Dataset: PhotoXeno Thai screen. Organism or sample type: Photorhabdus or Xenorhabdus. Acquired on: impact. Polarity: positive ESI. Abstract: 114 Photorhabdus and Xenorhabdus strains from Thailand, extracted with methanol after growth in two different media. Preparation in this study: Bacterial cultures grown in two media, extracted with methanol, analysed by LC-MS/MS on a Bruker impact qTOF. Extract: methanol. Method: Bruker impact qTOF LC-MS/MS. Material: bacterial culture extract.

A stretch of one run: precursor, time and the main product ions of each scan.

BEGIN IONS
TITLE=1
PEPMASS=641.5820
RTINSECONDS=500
254.142 52
221.139 95
199.126 67
190.119 43
188.103 122
177.112 367
175.095 44
168.107 85
166.091 185
155.098 144
146.093 293
144.077 191
134.089 50
133.085 999
131.070 68
124.080 574
117.090 113
115.075 49
113.058 49
111.072 46
102.066 604
99.080 56
END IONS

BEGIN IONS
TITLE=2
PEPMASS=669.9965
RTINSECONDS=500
221.138 93
210.116 52
199.125 49
190.120 48
188.104 110
177.112 441
175.097 37
168.107 108
166.090 130
155.099 146
146.093 276
144.076 197
134.089 60
133.085 999
131.069 61
124.080 577
117.090 111
115.075 42
113.058 51
111.072 57
102.066 589
99.079 54
END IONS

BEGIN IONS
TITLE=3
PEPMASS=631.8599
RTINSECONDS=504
232.128 42
221.139 66
210.116 55
199.126 41
190.120 55
188.103 113
177.112 380
175.095 38
168.107 122
166.090 130
155.098 121
146.093 282
144.076 170
134.088 57
133.085 999
131.070 44
124.080 534
117.090 112
113.058 43
111.072 52
102.066 652
99.079 58
END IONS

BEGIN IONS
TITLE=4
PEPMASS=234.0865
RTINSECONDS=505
220.087 114
216.082 68
207.082 56
206.095 164
204.081 72
203.084 64
202.083 68
201.103 58
191.083 134
190.082 56
179.086 161
178.076 125
142.039 84
128.106 55
120.081 56
109.100 63
106.066 68
105.048 77
105.035 68
104.048 999
103.962 56
103.053 80
END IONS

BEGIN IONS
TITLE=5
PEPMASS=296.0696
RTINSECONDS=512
296.074 318
294.207 25
280.061 46
279.067 184
278.063 999
276.196 10
250.070 27
248.200 36
217.089 19
200.016 13
192.093 22
172.021 28
161.005 52
135.025 85
135.006 38
134.016 107
133.010 849
123.025 26
121.010 26
117.052 19
116.048 137
105.033 21
END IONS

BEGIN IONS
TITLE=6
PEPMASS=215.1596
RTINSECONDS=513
212.142 174
211.141 210
191.085 999
184.153 263
183.150 226
170.059 163
167.084 174
155.062 289
154.071 300
149.075 200
146.099 163
142.064 405
141.002 237
128.063 473
128.035 174
127.084 252
123.104 184
115.053 910
103.052 184
100.097 168
98.060 247
95.085 757
END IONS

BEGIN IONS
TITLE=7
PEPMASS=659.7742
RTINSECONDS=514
254.141 63
232.129 47
221.138 79
210.116 69
199.125 50
188.103 120
177.112 462
168.107 108
166.090 191
157.123 47
155.099 148
146.093 293
144.077 216
134.088 57
133.085 999
131.070 61
124.080 525
117.090 141
115.074 47
113.058 54
102.066 662
99.080 76
END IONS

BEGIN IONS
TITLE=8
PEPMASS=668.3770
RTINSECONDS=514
232.129 64
221.137 111
210.116 85
199.125 65
190.120 67
188.103 125
177.112 390
175.096 44
168.107 98
166.090 223
155.098 149
146.093 312
144.077 243
134.089 76
133.085 999
131.069 87
124.080 547
117.090 167
115.074 61
113.059 55
102.066 718
99.080 99
END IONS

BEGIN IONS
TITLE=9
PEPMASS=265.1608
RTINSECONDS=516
263.117 194
262.090 222
246.076 52
245.082 102
244.079 717
235.121 60
220.113 75
219.102 75
218.095 140
217.089 131
203.084 50
191.087 77
188.016 71
161.007 57
143.072 44
135.026 88
135.005 64
134.013 81
133.010 999
120.079 106
115.052 58
101.041 50
END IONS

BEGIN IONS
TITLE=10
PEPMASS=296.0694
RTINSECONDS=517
296.073 402
294.207 46
283.090 572
280.063 47
279.068 176
278.064 999
254.051 425
253.043 637
248.201 54
240.037 32
227.028 89
226.019 85
172.022 124
161.008 36
135.025 138
135.006 32
134.016 83
133.010 772
123.026 48
121.010 23
120.080 36
116.049 117
END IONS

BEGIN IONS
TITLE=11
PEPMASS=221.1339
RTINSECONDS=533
204.091 162
202.032 135
192.090 626
191.086 999
190.077 173
165.070 313
164.992 184
164.940 146
159.945 205
152.061 135
150.980 146
149.030 292
140.994 173
136.952 130
134.956 551
132.935 135
131.032 146
129.069 194
127.049 146
117.072 173
112.070 135
96.075 135
END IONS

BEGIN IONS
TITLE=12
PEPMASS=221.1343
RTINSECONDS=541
204.093 88
203.142 123
203.083 81
192.094 315
191.085 999
190.077 104
178.077 81
177.138 78
165.070 260
163.069 81
135.959 84
134.956 234
112.113 75
106.032 78
105.043 97
105.031 230
104.930 88
103.005 143
102.912 94
101.999 81
101.003 84
96.052 156
END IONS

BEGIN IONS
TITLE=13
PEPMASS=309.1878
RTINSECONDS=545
307.223 217
262.210 194
234.094 206
192.035 200
176.989 200
166.984 212
164.011 217
160.987 217
154.984 382
152.947 212
151.146 206
148.037 188
146.061 200
144.042 223
136.974 999
135.080 270
133.046 200
119.084 470
107.085 347
105.034 276
103.008 217
97.101 235
END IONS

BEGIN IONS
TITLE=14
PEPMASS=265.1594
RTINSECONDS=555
248.112 186
232.088 181
220.088 206
212.865 196
192.094 377
191.084 563
175.059 284
174.998 186
174.054 289
160.040 999
152.072 176
147.068 299
143.048 309
141.118 206
132.046 367
128.998 191
128.051 255
121.084 181
120.079 534
118.067 382
115.054 441
105.032 372
END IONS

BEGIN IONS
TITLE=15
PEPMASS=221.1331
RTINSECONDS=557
218.103 190
202.084 231
202.030 204
193.089 279
192.092 272
191.086 999
190.075 517
189.069 238
175.033 211
169.051 197
164.939 204
148.005 190
147.100 190
143.070 258
138.090 211
134.955 333
131.015 190
123.116 258
105.030 224
101.001 217
100.074 190
97.969 204
END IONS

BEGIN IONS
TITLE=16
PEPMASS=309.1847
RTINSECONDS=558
307.086 194
306.190 131
290.095 155
250.036 119
218.093 127
215.004 123
205.076 163
189.934 123
170.956 151
170.097 123
168.977 123
156.888 166
154.990 123
152.949 218
148.964 123
144.045 290
138.998 127
136.973 999
135.029 119
129.069 135
114.982 123
105.031 214
END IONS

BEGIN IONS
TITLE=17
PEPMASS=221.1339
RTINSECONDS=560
194.014 165
192.091 496
191.087 999
178.079 197
171.092 172
165.071 229
164.913 178
161.003 216
142.122 165
142.039 185
141.029 178
139.032 223
134.955 191
134.019 185
130.064 235
129.912 229
118.093 267
106.925 229
105.035 191
104.050 185
100.913 178
95.084 223
END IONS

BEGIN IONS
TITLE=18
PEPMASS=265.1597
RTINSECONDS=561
262.133 248
234.052 217
220.088 279
218.162 186
204.089 192
192.092 323
152.015 261
151.973 230
146.061 180
142.951 341
134.956 372
132.081 248
132.002 180
120.079 999
118.063 223
116.966 242
111.079 199
107.966 192
107.085 416
97.966 478
97.062 199
95.084 248
END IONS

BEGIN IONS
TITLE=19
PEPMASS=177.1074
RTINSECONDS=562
158.097 146
156.086 180
148.020 146
147.925 132
147.064 118
136.100 139
129.066 319
128.060 389
125.010 284
124.059 132
121.071 153
117.069 298
116.974 250
116.061 139
116.006 125
115.025 201
110.060 236
108.083 111
102.996 125
101.948 347
101.002 999
99.934 146
END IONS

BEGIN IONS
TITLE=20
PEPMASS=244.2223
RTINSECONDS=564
227.200 569
226.215 688
226.125 126
192.093 157
169.093 126
168.916 238
166.993 122
163.034 129
158.978 136
154.072 461
126.099 126
123.115 161
120.944 206
120.081 926
120.047 122
115.053 157
109.100 440
107.084 136
105.070 126
98.060 227
97.099 259
95.084 999
END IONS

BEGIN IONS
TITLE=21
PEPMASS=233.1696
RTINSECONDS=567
231.082 638
221.094 243
221.031 223
215.089 197
204.087 237
203.085 486
202.077 565
192.092 243
191.083 592
190.075 197
187.121 204
158.060 223
158.009 322
157.076 302
151.022 210
150.044 223
140.014 283
113.962 230
104.048 230
103.053 999
98.057 204
96.087 250
END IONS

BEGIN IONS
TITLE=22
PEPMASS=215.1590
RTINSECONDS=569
204.108 214
192.092 445
191.085 999
190.077 351
189.071 714
189.052 181
183.146 176
165.077 192
154.073 450
143.084 181
142.065 324
138.126 291
131.073 192
129.068 181
118.083 176
118.017 187
117.053 176
116.026 170
115.073 225
115.051 225
105.033 285
98.058 511
END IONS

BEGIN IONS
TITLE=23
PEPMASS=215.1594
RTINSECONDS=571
192.091 256
191.119 47
191.085 999
190.079 246
189.069 210
183.151 50
170.100 66
165.070 98
153.073 52
143.085 46
134.955 84
128.061 61
127.088 54
122.041 44
116.027 46
115.052 72
114.042 61
112.975 47
105.033 57
101.094 66
98.982 54
98.059 136
END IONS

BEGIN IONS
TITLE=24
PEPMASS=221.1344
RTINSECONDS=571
204.093 22
203.084 36
202.077 48
193.096 54
192.091 297
191.086 999
190.077 197
189.072 178
178.081 15
176.062 19
165.070 100
142.061 13
141.018 15
138.995 12
134.956 25
131.971 11
124.109 12
116.061 13
115.052 58
114.945 12
114.047 16
107.086 14
END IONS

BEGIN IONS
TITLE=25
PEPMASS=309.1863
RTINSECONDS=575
278.117 989
251.122 199
250.122 317
245.083 283
241.110 310
235.112 196
234.091 837
223.101 223
221.093 371
220.087 732
206.096 598
205.104 236
200.106 243
192.094 601
191.086 192
185.042 169
179.084 250
160.114 172
128.050 189
115.052 304
105.033 219
104.047 999
END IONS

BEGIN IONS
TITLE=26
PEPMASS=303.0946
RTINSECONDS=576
243.089 225
242.114 267
241.112 205
234.094 267
223.102 236
222.094 217
221.092 999
220.088 782
206.098 372
205.102 228
204.091 360
203.084 260
202.079 267
194.096 197
193.098 662
192.095 507
191.084 720
178.075 201
127.087 349
115.052 248
105.070 256
105.033 991
END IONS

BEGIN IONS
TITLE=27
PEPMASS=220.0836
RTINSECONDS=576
209.011 14
207.032 21
205.065 18
204.091 44
203.085 33
202.079 15
193.096 45
192.092 363
191.085 999
190.077 113
189.070 135
165.069 79
142.040 24
139.028 15
131.033 12
115.053 27
END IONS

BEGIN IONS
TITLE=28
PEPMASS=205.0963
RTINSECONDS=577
205.099 319
203.084 999
202.078 659
192.092 83
191.084 281
190.078 489
189.071 347
178.079 150
176.064 56
165.070 220
164.064 65
162.020 58
155.061 330
145.065 116
144.057 76
142.041 118
129.068 105
128.061 268
128.029 52
127.053 223
126.044 80
115.052 78
END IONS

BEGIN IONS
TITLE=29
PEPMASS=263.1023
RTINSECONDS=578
248.078 79
221.091 121
220.088 722
219.080 86
205.099 76
203.085 138
202.077 157
193.097 208
192.134 78
192.092 999
191.084 819
190.077 86
189.044 67
168.074 78
167.075 146
165.069 71
134.979 65
134.954 65
120.082 133
103.055 86
95.082 70
95.014 65
END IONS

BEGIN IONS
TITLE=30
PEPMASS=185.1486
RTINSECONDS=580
183.092 370
168.917 167
167.142 162
155.052 233
137.012 243
128.962 233
126.967 390
121.099 284
119.059 188
118.967 218
117.066 177
115.052 472
111.079 842
107.085 999
105.069 254
103.052 167
99.080 198
98.067 162
97.967 507
97.097 188
97.063 396
95.043 203
END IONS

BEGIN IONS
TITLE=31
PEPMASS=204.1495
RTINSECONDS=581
202.081 703
192.093 703
191.084 620
190.079 712
178.076 555
173.067 305
156.083 287
155.060 841
154.989 287
149.019 352
143.091 305
136.033 305
133.012 342
129.067 398
128.061 999
127.050 416
126.955 324
123.005 352
120.082 287
116.056 305
100.025 268
97.026 268
END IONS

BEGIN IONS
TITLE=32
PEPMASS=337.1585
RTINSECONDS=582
337.163 999
319.077 54
317.075 71
278.111 39
250.092 43
223.094 117
220.087 53
205.104 43
204.086 38
203.079 63
197.975 108
185.164 44
181.021 38
179.966 117
157.076 127
134.956 50
133.047 40
131.003 43
130.084 90
121.010 140
119.958 48
101.948 52
END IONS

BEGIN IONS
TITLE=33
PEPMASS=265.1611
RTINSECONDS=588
263.120 238
220.089 284
216.175 238
202.082 199
192.095 357
191.086 999
189.071 284
187.094 225
176.982 324
175.132 251
163.086 212
159.080 245
152.071 311
149.016 212
140.997 278
135.079 232
133.957 199
129.065 232
126.023 232
121.082 311
120.080 562
105.068 490
END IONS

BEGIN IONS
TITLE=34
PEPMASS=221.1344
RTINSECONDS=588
204.097 160
192.092 212
191.085 999
189.071 146
181.096 155
161.130 132
159.012 132
150.971 236
142.043 127
139.053 132
134.955 189
131.961 146
124.072 155
121.064 137
119.049 122
117.069 212
113.071 137
108.069 146
106.040 137
103.971 122
96.935 132
95.975 141
END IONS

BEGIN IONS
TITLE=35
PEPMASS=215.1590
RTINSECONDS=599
211.143 296
192.096 441
191.084 475
190.076 193
189.069 386
185.069 269
183.149 358
170.096 393
157.026 234
154.072 289
146.060 296
145.064 200
143.085 407
138.962 220
138.127 482
134.957 255
128.063 241
127.983 255
118.064 241
116.002 214
105.033 186
98.059 999
END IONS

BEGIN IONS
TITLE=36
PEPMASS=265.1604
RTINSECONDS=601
220.089 472
205.195 194
200.089 257
192.092 257
191.085 361
180.987 201
178.983 215
169.034 194
158.085 236
142.988 208
142.065 201
134.956 264
134.070 215
121.111 215
120.938 194
120.080 999
118.062 270
105.942 215
104.048 222
103.052 194
98.983 194
95.085 284
END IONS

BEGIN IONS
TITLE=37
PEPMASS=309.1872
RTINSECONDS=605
291.248 176
288.690 171
245.132 266
235.113 196
209.121 261
208.026 171
184.055 171
181.081 161
175.033 181
170.047 151
158.994 166
154.984 301
153.959 181
152.943 156
140.965 166
136.974 999
130.076 161
116.969 186
112.037 161
110.103 156
98.971 151
97.989 226
END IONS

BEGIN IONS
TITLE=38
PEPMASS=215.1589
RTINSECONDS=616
211.090 181
192.094 309
191.086 738
175.086 168
171.096 194
170.096 194
169.029 201
167.987 194
158.077 221
154.971 154
152.059 194
144.086 168
143.089 389
140.920 161
134.956 362
128.066 168
128.050 295
118.065 181
115.062 188
110.057 161
109.079 154
98.059 999
END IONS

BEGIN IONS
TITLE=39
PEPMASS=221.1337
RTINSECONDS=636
219.087 194
193.105 175
192.092 281
191.086 999
190.077 169
189.070 306
182.090 225
178.942 194
165.068 194
157.018 212
153.018 200
140.072 206
135.042 200
134.976 219
134.954 281
133.009 325
130.025 287
111.080 250
102.913 293
101.947 237
96.937 169
95.015 181
END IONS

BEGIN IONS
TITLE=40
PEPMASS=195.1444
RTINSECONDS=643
192.122 160
192.090 200
191.087 253
183.121 151
164.107 280
154.074 519
153.065 133
138.059 115
136.047 146
126.077 115
125.113 146
125.070 138
124.113 173
117.068 142
115.057 138
107.083 173
107.049 120
105.067 182
103.004 133
98.058 999
96.080 138
95.084 133
END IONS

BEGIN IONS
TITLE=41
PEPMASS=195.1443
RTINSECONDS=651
193.092 157
191.084 202
169.132 494
158.086 163
157.074 152
154.073 399
153.067 219
152.110 157
141.142 168
135.045 342
128.060 152
125.119 168
124.114 129
124.072 202
115.051 174
108.054 146
108.042 135
107.048 348
105.070 191
98.058 999
97.926 213
97.038 135
END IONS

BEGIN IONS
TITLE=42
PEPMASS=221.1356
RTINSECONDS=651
203.079 158
192.090 158
191.085 999
189.218 317
178.970 158
166.171 193
165.081 193
158.084 186
152.062 248
149.024 193
137.964 193
134.953 276
134.019 220
133.948 214
131.018 152
130.005 186
124.935 214
122.936 193
121.066 165
115.054 282
103.054 248
96.938 186
END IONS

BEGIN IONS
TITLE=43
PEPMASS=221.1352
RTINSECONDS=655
204.082 135
202.080 155
199.071 232
192.093 290
191.084 999
189.068 142
174.059 168
165.072 219
165.055 129
154.947 180
150.985 129
142.933 129
137.009 213
134.977 174
134.093 200
121.099 129
120.079 129
116.967 148
112.075 180
105.032 148
104.910 142
102.916 155
END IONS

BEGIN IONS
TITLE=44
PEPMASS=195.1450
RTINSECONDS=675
189.071 164
178.114 139
169.132 171
155.076 126
154.074 493
153.065 247
150.999 171
149.109 228
135.044 411
134.095 133
127.085 126
126.076 177
125.035 190
124.111 576
112.027 145
110.058 221
107.049 696
100.074 278
99.100 221
99.064 177
98.058 999
95.088 152
END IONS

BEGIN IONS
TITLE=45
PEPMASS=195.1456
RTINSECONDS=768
178.125 184
177.101 338
157.074 246
154.075 999
135.043 384
132.950 261
128.057 307
119.908 123
114.967 323
111.941 230
108.079 891
107.050 307
100.065 369
98.060 292
98.044 323
97.029 538
END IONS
